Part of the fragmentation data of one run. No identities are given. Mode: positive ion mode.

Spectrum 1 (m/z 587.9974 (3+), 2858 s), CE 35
549.5140/100
665.4564/60
606.1072/48
775.5251/27
552.3141/22
388.2736/18
472.5554/15
987.6118/12
737.9796/11
666.5295/11
776.5536/11
819.5626/10
943.5856/8
553.4526/8
988.6240/7
494.2762/6
648.2631/6
436.2606/6
649.5051/5
388.9371/5
816.6061/5
544.6987/5
323.3365/4
815.9680/4
550.4509/4
570.3647/3
540.5881/3
636.0419/3

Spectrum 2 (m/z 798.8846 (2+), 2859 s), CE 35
984.5127/100
613.3271/58
853.4659/12
774.2147/10
985.5211/10
856.7787/8
963.7363/7
844.5707/6
1154.5403/5
1336.4818/5
443.1494/5
764.8823/5
898.9070/4
595.1631/4
314.3160/4
893.4182/4
614.4619/3
780.0979/3
775.4138/3
732.0844/3
1155.5986/3
1034.5389/3
1035.5687/3
905.0840/3
769.5596/3
733.6425/3
768.8356/3
781.8549/3

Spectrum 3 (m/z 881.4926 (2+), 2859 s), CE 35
1098.7253/100
1099.7012/66
1097.7310/44
1211.7164/31
665.3960/29
1212.7330/25
666.4441/24
1100.6989/20
865.3233/16
648.5233/15
1324.9030/14
649.5210/14
1325.9337/11
775.7313/10
817.1034/10
552.2668/9
1210.7798/9
650.3637/9
864.4472/9
440.3429/8
439.3311/7
553.2997/7
942.2846/7
776.5670/6
1475.8656/6
988.6294/6
1538.2203/6
1326.9882/5

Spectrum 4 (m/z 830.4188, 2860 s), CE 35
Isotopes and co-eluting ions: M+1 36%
506.2650/100
674.4088/58
608.3995/27
647.3938/21
665.3817/17
812.5587/15
284.1286/14
731.5004/8
590.5114/6
466.4658/5
802.8421/4
784.4260/4
794.3503/3
566.3675/3
636.6517/3
683.5503/3
409.3765/3
587.4049/2
255.8726/2
635.2573/2
689.6573/2
341.1927/2
509.6040/2
644.5677/2
452.3102/2

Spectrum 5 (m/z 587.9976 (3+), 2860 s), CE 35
549.3957/100
606.0500/77
665.2818/40
552.1834/38
388.1379/23
686.1866/18
987.7892/15
388.8354/11
775.4686/10
494.5970/10
436.1066/8
635.9783/8
819.4370/8
665.9144/8
981.4931/8
466.1498/6
1037.2848/6
429.7215/5
988.8151/5
662.6074/5
738.0449/5
416.4217/5
943.6689/4
816.7793/4
776.3694/4
609.1748/4
288.2551/4
941.7722/4

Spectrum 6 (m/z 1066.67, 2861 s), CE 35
976.0741/100
1047.7805/30
1049.5670/29
966.8756/28
982.2944/19
650.2191/18
801.8661/16
1029.7738/15
1005.6768/11
940.8517/10
1053.6477/8
979.1266/8
494.1416/7
804.3271/7
533.5941/5
831.6844/4

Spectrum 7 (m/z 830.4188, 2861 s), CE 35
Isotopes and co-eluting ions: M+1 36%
506.2727/100
674.3166/48
675.5023/26
608.3697/20
812.4346/19
507.3058/18
665.2921/15
647.3670/13
284.1061/12
648.4544/9
609.4373/8
813.5551/6
666.4311/6
794.4373/5
732.3447/4
580.3782/4
509.2784/4
731.3254/3
590.3824/3
256.1698/3
510.2654/3
795.4932/2
488.5246/2
785.4205/2

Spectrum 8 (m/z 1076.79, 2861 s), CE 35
1054.0923/100
1024.1858/74
1035.4790/49
1038.5616/40
1033.0366/39
1031.4540/32
960.8595/28
1015.8394/24
940.5199/21
1012.3430/19
1060.0806/17
977.9781/12
1002.8232/10
890.5430/10
1014.9419/10
684.5258/9
310.9685/8
492.3697/7
817.9088/6
1058.5273/6
591.4624/5
815.6349/5
1014.0168/4
889.6913/4
963.7848/3
807.3619/3
771.6665/2

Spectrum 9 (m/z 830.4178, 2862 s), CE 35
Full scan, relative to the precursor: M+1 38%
506.2590/100
674.4297/72
812.3989/24
608.4474/22
647.4614/21
284.1532/15
665.4677/13
731.3517/13
815.5438/6
409.2505/5
590.4426/4
794.5397/4
256.2365/4
784.6010/4
341.2051/3
577.4396/3
509.3954/3
798.7983/3
796.4147/2
580.4266/2

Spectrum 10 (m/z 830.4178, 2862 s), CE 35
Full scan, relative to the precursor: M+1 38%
506.2819/100
674.3272/51
507.2664/40
675.4755/30
647.3903/22
812.4340/21
608.3470/18
813.2977/13
665.4300/11
648.4950/10
609.3825/8
666.3256/7
284.0239/7
731.4329/6
509.3480/5
590.3761/5
409.4083/5
488.2108/4
795.4479/4
732.4653/3
784.5731/3
637.4003/3
776.2269/3
392.1713/3
580.3865/2
423.2989/2
818.3441/2
566.3370/2

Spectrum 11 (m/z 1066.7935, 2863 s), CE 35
992.7393/100
983.9131/76
1005.3691/70
1022.9724/61
1014.5261/46
985.6218/38
1039.0745/38
1008.0444/27
1051.4460/18
1006.1438/13
1021.5466/13

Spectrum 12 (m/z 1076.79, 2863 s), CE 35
1015.1218/100
996.8650/61
1015.9397/56
1017.3286/48
1027.8386/41
1040.1154/37
1010.4680/35
940.7764/35
1002.1698/34
957.0059/34
891.2635/33
963.7291/26
884.8909/18
332.3356/18
1016.6171/14
1026.2623/12
931.1416/12
624.6881/11
923.5627/9
1032.8058/9
350.1762/8
1059.0192/8
547.0660/6
977.5562/5
995.7903/5
1009.0966/4
974.4061/4
385.1432/4

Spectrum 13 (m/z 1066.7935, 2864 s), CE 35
993.2083/100
992.5825/67
985.8356/67
1048.6715/64
1013.9048/60
1022.9392/58
990.9111/54
1005.1118/46
975.0656/44
983.9392/40
1054.4364/37
940.6167/32
986.7236/23
1032.6357/23
1017.3785/21
981.3152/17
350.4315/16

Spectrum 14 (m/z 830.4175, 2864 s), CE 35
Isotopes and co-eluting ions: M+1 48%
506.2650/100
674.3262/54
507.3164/29
812.4954/27
647.3827/25
675.3867/20
608.3835/19
284.1826/18
665.3926/17
813.5266/10
732.4648/8
509.3941/8
590.4650/8
794.3462/7
822.1946/7
609.2465/7
648.4437/7
731.3479/6
666.5826/5
580.3370/4
795.5493/4
798.1915/4
784.5493/3
566.2980/3
422.3475/2
490.3918/2
409.2466/2
469.3265/2

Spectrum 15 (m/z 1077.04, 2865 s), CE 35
1003.1057/100
1024.2095/72
1015.3038/68
1017.3354/47
1055.1862/29
1056.1869/25
1003.9636/18
1045.0715/17
1044.1460/11
977.6492/7
946.3204/7
960.7648/5
1061.2914/5
856.9667/5
976.8228/4
872.0806/4
949.5916/4
995.2699/3
1041.1393/3
543.6483/3
350.2251/3
421.3008/3
1039.2507/3
902.3679/3
994.4469/3
380.1395/3

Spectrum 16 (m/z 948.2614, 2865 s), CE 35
909.5077/100
901.4711/98
882.5646/36
920.4097/33
893.9120/28
928.3793/24
819.2820/23
880.1801/23
895.2786/16
752.6123/14
805.8227/11
886.1613/10
883.8018/10

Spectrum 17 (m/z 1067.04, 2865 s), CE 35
1005.3732/100
1022.9725/70
1006.0283/67
1035.1763/54
941.2484/35
986.2300/33
990.8185/33
993.0214/32
1036.0967/22
752.6283/19
1013.9233/15
851.9087/14
975.8744/13
1015.1478/13
985.2025/10
982.3467/9
955.2845/9
730.5817/9
893.4191/9
407.9819/7
975.2069/7
1023.9808/7
604.4194/7
421.1560/6
980.6796/4
383.2808/4
1033.9436/4
350.2954/4

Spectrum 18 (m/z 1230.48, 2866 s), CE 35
1170.1533/100
1160.0657/82
1180.4122/63
1135.8778/59
1167.0188/49
1145.6030/41
1187.2825/37
1173.3644/32
1146.2126/27
1133.5044/18
1113.8823/16
892.3295/14
1112.0007/12
1158.4969/10
591.1028/8
1197.6749/7
993.6012/7
1147.2603/6
1210.7771/5
1200.1913/4
808.8171/3
1212.2202/2

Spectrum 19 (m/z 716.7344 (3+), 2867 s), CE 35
668.0560/100
1001.3723/89
951.8413/73
1087.7028/73
1061.5890/55
635.0988/46
544.7165/35
1997.6971/33
1088.7097/33
531.4936/29
1062.6921/29
877.4311/27
763.7558/21
1968.7228/20
517.4406/18
940.7763/18
508.9410/18
673.4223/18
952.7637/17
466.1689/16
925.7839/16
1002.4134/16
895.2816/15
1981.7732/15
692.2394/14
948.3877/14
565.8452/12
698.3972/12

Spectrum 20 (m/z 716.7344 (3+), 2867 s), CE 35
1001.3528/100
1087.7926/61
1982.9113/48
951.6741/48
1936.1146/38
952.5237/37
668.0863/36
1062.7581/35
1061.6204/33
544.5434/31
517.4568/30
634.8774/29
877.5284/26
692.0116/25
1876.6102/24
1999.7648/23
1088.8057/22
895.3777/21
1926.0238/19
1976.3573/19
659.0273/17
890.2104/17
475.0553/17
630.4158/16
518.3539/15
878.6151/15
1002.3561/14
945.1100/14

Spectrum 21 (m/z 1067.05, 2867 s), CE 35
1005.4861/100
992.8784/90
983.9094/83
1023.1764/59
1006.2196/45
986.7843/27
1044.1855/26
1012.0410/24
985.7628/22
1051.0691/20
753.2434/18
962.9352/16
969.0681/14
940.3971/12
1002.3588/11
894.6823/10
1017.4636/10
955.5608/9
981.2694/9
882.4325/9
993.7061/8
350.3295/8
967.1675/7
1014.6792/6
1049.3479/6
934.2510/6
689.6519/6
508.1996/5

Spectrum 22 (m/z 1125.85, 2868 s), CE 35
1100.4486/100
985.8173/79
1092.6265/72
940.5319/68
976.9911/66
819.5757/59
1035.6542/52
820.5415/49
1058.0392/38
1025.3835/36
965.7644/33
1108.3488/32
818.0625/32
962.7180/31
1039.8538/29
1003.0552/27
1084.7192/25
853.1648/25
1042.9819/22
872.2589/22
1090.6870/21
787.4293/21
1111.8927/19
896.1313/16
388.0612/16
477.2754/16
1109.5652/15
1058.8395/14

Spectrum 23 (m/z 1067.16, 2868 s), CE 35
993.0208/100
940.7159/50
1022.7891/44
1006.2056/38
984.0807/37
1023.6250/37
939.7865/36
1005.3580/33
963.1758/26
999.5801/26
986.4666/24
1013.7292/21
1035.3336/20
976.2928/15
985.5505/15
1014.5875/13
1046.3070/13
990.5752/12
923.4314/11
1018.8076/10
987.2975/10
1002.2692/10
722.9748/9
1033.4807/9
978.5311/9
989.5397/8
895.7637/7
941.4683/6

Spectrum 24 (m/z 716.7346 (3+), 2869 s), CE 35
1001.3618/100
1940.3035/74
668.0696/68
1915.7570/51
877.5560/46
1087.7228/44
951.5376/44
1061.6787/41
1002.3273/41
1982.6086/40
531.7305/31
635.0053/31
952.3387/29
1088.6875/25
517.4517/25
991.8658/24
471.0204/24
661.9510/20
730.2728/19
1062.6830/18
615.6049/17
598.5340/15
987.4600/14
635.7540/14
801.5120/13
988.5166/13
695.8312/12
898.3142/12

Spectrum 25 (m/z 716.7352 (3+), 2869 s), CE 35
1996.1849/100
951.9426/22
1087.7090/19
1061.6475/13
1001.7693/10
1963.8060/9
1088.8140/8
667.7889/8
545.4813/8
517.5938/8
668.5358/7
470.9612/6
1000.9979/6
1062.5867/6
877.6162/5
952.6856/5
890.1941/5
778.4959/5
531.6943/5
1937.1492/4
948.7208/4
857.0021/4
630.2675/4
1993.2660/3
635.3697/3
674.3648/3
634.7079/3
990.5689/3

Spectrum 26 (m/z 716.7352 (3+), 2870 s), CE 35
668.0663/100
1001.4146/76
952.4025/75
1087.7344/70
1962.7233/55
1088.7595/51
517.5300/51
1061.6680/49
635.1447/39
1062.7327/37
544.4469/33
1998.9137/29
679.5604/28
951.5515/26
878.7503/26
877.6099/26
475.1293/25
763.4934/24
1002.1502/24
1981.5951/23
1002.8792/21
673.2657/21
636.6721/21
615.5589/21
1839.8865/18
696.3264/17
895.2687/16
566.2389/16

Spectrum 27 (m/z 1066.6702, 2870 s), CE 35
1013.9841/100
1005.4341/82
984.3252/76
1042.9312/54
1045.1938/50
992.7001/43
1023.2419/41
986.0399/36
1048.5648/34
1035.2740/33
1040.2113/33
873.6709/26
998.5195/25
1014.6155/21
997.2795/21
1037.5245/20

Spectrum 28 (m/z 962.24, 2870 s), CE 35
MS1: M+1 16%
943.9018/100
678.3808/46
667.6634/42
633.0139/41
845.3554/32
931.5630/30
932.7625/25
925.1403/20
831.4053/18
929.7107/18
722.9085/18
884.2202/18
615.8395/16
813.7946/16
895.6806/15
724.7615/13
387.4738/12
797.1005/12
934.0107/11
833.3879/11
299.1308/10
868.0209/9
801.4821/9
718.6176/9
795.5273/8
866.6455/8
843.9854/8
907.2993/7

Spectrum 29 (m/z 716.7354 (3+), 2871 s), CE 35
1001.4529/100
951.9197/99
1087.6719/81
668.0814/69
1061.6884/46
1991.3112/45
1088.7415/40
1062.7388/35
1953.0497/33
1860.5437/33
517.4019/31
952.6861/31
877.5674/30
1934.8817/27
925.8743/27
889.5497/24
544.5722/24
634.8712/24
1996.2250/21
1002.3078/21
878.4681/21
474.9156/20
890.4058/19
531.4969/19
895.2861/18
841.5049/15
673.4765/14
518.0158/14

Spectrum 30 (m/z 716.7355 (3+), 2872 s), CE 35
1917.9288/100
951.8881/62
1001.4152/50
1087.6750/45
668.0382/35
1061.6543/29
634.9051/27
1860.0095/25
1952.3590/19
517.3999/18
925.8923/17
1088.7522/17
544.5953/16
1960.4913/16
1062.7231/15
1899.5741/15
877.4960/14
658.6585/13
895.1440/12
622.4776/11
952.7718/10
471.0452/10
945.0223/9
881.2977/9
730.5930/8
763.5627/8
890.0547/8
465.8542/8

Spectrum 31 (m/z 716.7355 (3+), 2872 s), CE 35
951.8917/100
668.0696/94
1001.3509/86
1087.7664/72
1088.6730/48
1002.4183/44
634.9619/39
1061.6852/37
952.8168/35
517.5032/29
1089.7494/27
474.8849/25
877.6826/25
1062.6621/25
544.7037/24
531.5220/24
1877.5873/21
895.2656/20
925.7084/18
692.1266/17
679.5378/16
545.5494/16
730.5902/15
668.9199/15
890.7781/14
370.2692/14
597.4405/13
940.5701/13

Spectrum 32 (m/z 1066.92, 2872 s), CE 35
1014.0588/100
991.2102/97
1023.4435/81
985.7433/61
1005.5183/51
992.9354/50
984.0933/44
1027.3569/40
657.8733/29
988.2739/22
1014.7070/21
809.7905/21
986.9506/16
940.8354/16
350.1998/12
937.5358/11
789.3837/10
1022.0312/10
935.9670/9
407.9542/8
916.7535/8
821.1189/8
895.2249/8
993.5778/8
638.4261/8
977.6130/8
1030.3202/8
1048.4788/8

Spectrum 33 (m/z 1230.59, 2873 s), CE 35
1146.0601/100
1135.9828/82
1180.5441/57
1170.7069/56
1160.0524/40
1144.5728/37
1125.8842/30
960.5693/23
1160.9601/21
1142.1501/21
1114.8186/21
1103.8533/20
1213.7148/17
1172.6241/16
1201.8898/12
1194.1473/10
955.8768/10
696.0150/8
813.5687/8
1207.7921/6
682.1412/5
968.1196/5
1026.1335/5
1091.5311/4
895.1201/4
977.8628/4
1014.3264/4
896.6080/3

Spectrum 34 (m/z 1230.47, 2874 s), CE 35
1146.0151/100
1136.0441/88
1160.4802/80
1180.8226/67
1167.8860/53
1170.3014/53
1129.3171/51
1015.9166/46
1177.9066/45
1132.0054/31
999.3958/28
1214.0281/25
1111.7856/20
960.4895/19
1152.7640/16
915.0277/14
1149.8545/14
1183.7661/14
624.1387/12
1076.6946/12
1073.0282/12
1003.6798/11
878.4625/11
1174.5320/10
1071.2285/10
1114.7500/9
1133.3112/9
625.5760/9

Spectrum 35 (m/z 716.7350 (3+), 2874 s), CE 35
1001.4914/100
1087.7312/68
951.9329/57
668.0692/54
1061.5679/46
952.8491/46
877.7385/37
635.0646/33
517.5825/30
1088.7877/28
692.2752/28
544.5850/27
1062.6636/25
1970.8528/25
1949.8495/24
679.2208/21
763.5874/18
845.7292/17
622.5031/16
767.6957/15
1922.7948/15
531.6235/15
1089.7231/14
1002.5880/14
895.1052/14
466.2861/13
474.8234/13
668.8758/12

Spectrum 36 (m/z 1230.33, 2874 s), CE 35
1170.1541/100
1160.1487/56
1145.8124/32
1135.1710/28
1131.6534/27
1135.8167/26
1159.1201/19
1177.6091/18
1141.8225/17
1180.2446/15
936.7577/13
1125.7333/10
1197.9860/8
964.6290/7
1102.7740/5
1147.6412/3
1025.6168/2
1171.4236/2
834.7950/2

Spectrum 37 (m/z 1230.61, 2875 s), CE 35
1170.2390/100
1135.9657/51
1121.8345/41
1160.3508/31
960.4170/20
1146.5211/19
1216.6738/18
1161.3953/14
604.2088/12
968.6661/11
944.5924/8
976.9586/7
969.5399/4
991.6830/2
1212.2875/2

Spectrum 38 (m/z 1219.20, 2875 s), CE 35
1148.9113/100
1169.0181/67
1134.6871/56
1158.8163/52
1124.4032/24
1132.2441/15
986.0270/15
1042.8977/15
940.5775/12
1120.3352/12
1114.5979/12
1146.4795/12
1159.5217/10
1150.2375/9
1193.5775/7
1172.2067/7
1169.9050/7
986.7916/7
935.8330/6
978.1591/5
1179.6528/5
976.8702/5
1196.1272/4
891.5601/4
941.3370/4
1098.6882/4
971.3560/3
1173.5408/3

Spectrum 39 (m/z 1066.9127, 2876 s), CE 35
1014.1556/100
940.7346/43
1015.2003/41
1023.0986/37
1053.8547/34
956.1146/32
1002.3479/27
971.4905/24
981.6263/21
963.6399/17
1037.5569/16
1021.4602/16
842.7308/15
1006.4880/14
994.6973/13
1051.9052/11

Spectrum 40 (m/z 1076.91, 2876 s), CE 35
1024.1682/100
1003.3071/91
1035.7228/58
1033.2290/46
1017.6147/44
1042.6223/38
1000.8267/38
951.0066/36
1009.5687/33
960.8519/28
1043.5868/20
987.0250/19
977.8195/16
1011.6128/15
953.9120/14
993.3325/13
1047.3572/13
883.8433/12
1067.7404/12
992.5018/12
539.5748/8
916.4166/7
1058.4500/7
1063.7572/6
735.6370/5
752.0849/5
814.1682/5
973.5768/5

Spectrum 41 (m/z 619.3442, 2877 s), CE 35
403.3967/100
431.1578/75
601.2554/73
488.2609/72
318.1423/59
460.3392/31
573.5407/20
584.1957/20
449.3456/14
506.4064/11
609.8006/10
583.1702/9
470.4331/7
610.4843/7
488.9203/7
548.3028/6
577.3715/6
566.3359/5
375.4124/5
490.1537/5
443.0097/4
261.0029/4
382.1988/4
391.2772/4
413.2205/4
290.1145/4
475.9729/4
602.8812/4

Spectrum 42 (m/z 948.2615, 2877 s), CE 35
931.1349/100
882.3809/98
925.9756/89
850.1244/82
832.3199/80
880.6233/80
933.8745/48
848.4561/48
892.0795/48
782.5178/45
853.9611/41
904.4460/37
821.9990/36
936.5790/36
720.2672/34

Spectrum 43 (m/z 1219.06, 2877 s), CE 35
1158.9314/100
1169.1257/84
1148.8777/69
1134.6221/59
1124.7626/40
1173.2124/30
1193.3243/28
1146.2861/27
1138.5808/25
1038.3350/20
985.6857/20
1123.9547/17
983.3986/15
1154.0604/13
940.8186/13
1140.8203/12
1202.8320/11
1100.6633/11
1108.9855/10
955.6344/10
1114.4591/7
823.5735/6
1130.8918/5
1095.2935/5
1144.6855/5
743.7706/4
1098.5166/4
1136.7371/4

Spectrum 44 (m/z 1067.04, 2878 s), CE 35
993.0403/100
1005.2283/74
1006.0195/61
1014.2581/27
940.6565/26
982.0649/26
1036.5801/22
1039.5079/19
983.9956/18
1021.0632/18
986.6598/17
1014.8796/17
995.1416/16
985.6592/16
1042.6978/14
993.7670/10
936.8857/9
1015.7156/7
1045.5645/7
1024.2722/6
898.5669/5
1048.7854/5
984.7822/5
1016.4590/4
1027.5922/4
350.0807/3
1010.3113/3
1023.2487/3

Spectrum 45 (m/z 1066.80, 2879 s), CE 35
993.1565/100
984.2080/91
940.3785/67
986.0562/64
1019.6697/60
901.4114/56
956.5626/53
1000.0396/49
1005.7493/47
768.0870/45
1043.1274/44
1048.4443/42
1026.0227/39
926.3577/21
1014.1956/13
1011.5757/12
467.9808/10
1006.3802/10
717.3152/9
1016.5613/8
881.9429/8
396.4728/7
982.3997/7
987.0360/4
691.0684/3

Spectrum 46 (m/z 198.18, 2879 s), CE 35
96.9200/100
82.9815/79
179.9728/55
113.9875/53
121.0477/47
124.9935/43
106.9275/40
127.9977/32
166.0423/32
151.9932/31
110.9642/30
92.9773/26
80.9819/25
170.0759/24
156.9414/23
139.1600/20
181.1418/19
85.0269/18
138.0870/17
94.9747/15
99.9064/15
189.1220/15
85.9843/12
142.1437/10
122.9299/9
109.9268/8
134.8521/8
153.0976/8

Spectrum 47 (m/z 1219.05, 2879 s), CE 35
1158.8821/100
1134.5801/55
1148.7104/52
1169.2885/36
940.6427/13
1038.7083/11
1124.3391/10
1194.1355/8
985.6593/7
963.5961/7
1129.4525/7
1042.9425/7
1174.5380/6
1199.1422/6
1111.1986/6
1182.4834/6
1131.5417/6
1160.0815/5
1196.4963/4
1180.3027/4
928.3300/4
1126.5470/3
1139.9149/3
555.8907/3
1161.0024/3
1149.3152/3
911.2802/2
1087.9714/2

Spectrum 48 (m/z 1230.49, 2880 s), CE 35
1145.9281/100
1135.7983/43
1170.7283/34
1160.0227/28
1176.8585/21
1177.9536/18
1202.0793/15
1167.7930/14
1157.9799/13
1169.2883/13
1169.9182/13
1125.6077/12
978.1689/12
1180.9863/9
1172.8921/7
1184.9287/7
539.6399/6
1160.9285/5
1171.6047/5
1211.8812/5
1136.8380/5
1137.9541/4
1181.7915/4
1179.7576/3
1026.0692/3
1138.8885/3
941.6234/2

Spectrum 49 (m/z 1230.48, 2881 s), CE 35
1146.0889/100
1180.3267/45
1136.0360/34
1160.5292/24
1170.1929/22
1171.2134/20
1146.8722/20
1199.5562/16
1133.3275/11
1174.8030/11
1184.3796/10
1216.2964/9
1211.7642/8
1025.8591/8
1142.9382/5
960.6167/5
1173.7238/5
1201.5823/4
350.2980/4
1122.1082/4
650.6545/3
1141.8826/3
587.3171/3
461.1634/3
1144.9500/3
1172.5667/3
700.4952/3
1125.3193/3

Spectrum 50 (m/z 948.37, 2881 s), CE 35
901.9459/100
909.5195/84
874.6806/53
925.9711/41
885.4954/23
893.7581/22
920.0453/17
822.0888/16
773.0982/16
881.5368/15
831.9866/14
899.1246/14
750.1273/13
832.6776/12
349.1297/11
830.9470/11
933.4682/9
929.9036/9
927.8505/9
874.0010/9
707.4327/8
922.0599/8
716.4345/8
562.3836/7
721.1234/7
655.2105/7
786.2285/6
890.1921/5

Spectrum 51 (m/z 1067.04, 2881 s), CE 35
1005.4775/100
992.8302/48
1006.4297/39
1003.3754/17
985.9065/13
1023.0126/10
993.7100/10
753.0861/9
963.1484/9
1043.2327/7
976.1062/7
1002.7383/7
982.9468/7
1035.4899/7
1047.9309/6
971.9753/4
943.0272/4
905.4531/3
1038.4746/3
1007.1790/2
1024.6628/2

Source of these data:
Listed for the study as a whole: food metagenome, blank sample
Acquired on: LTQ-FT (Thermo Fisher Scientific)
Sample: organism: food metagenome; food: Pork sausage Vienna
Study: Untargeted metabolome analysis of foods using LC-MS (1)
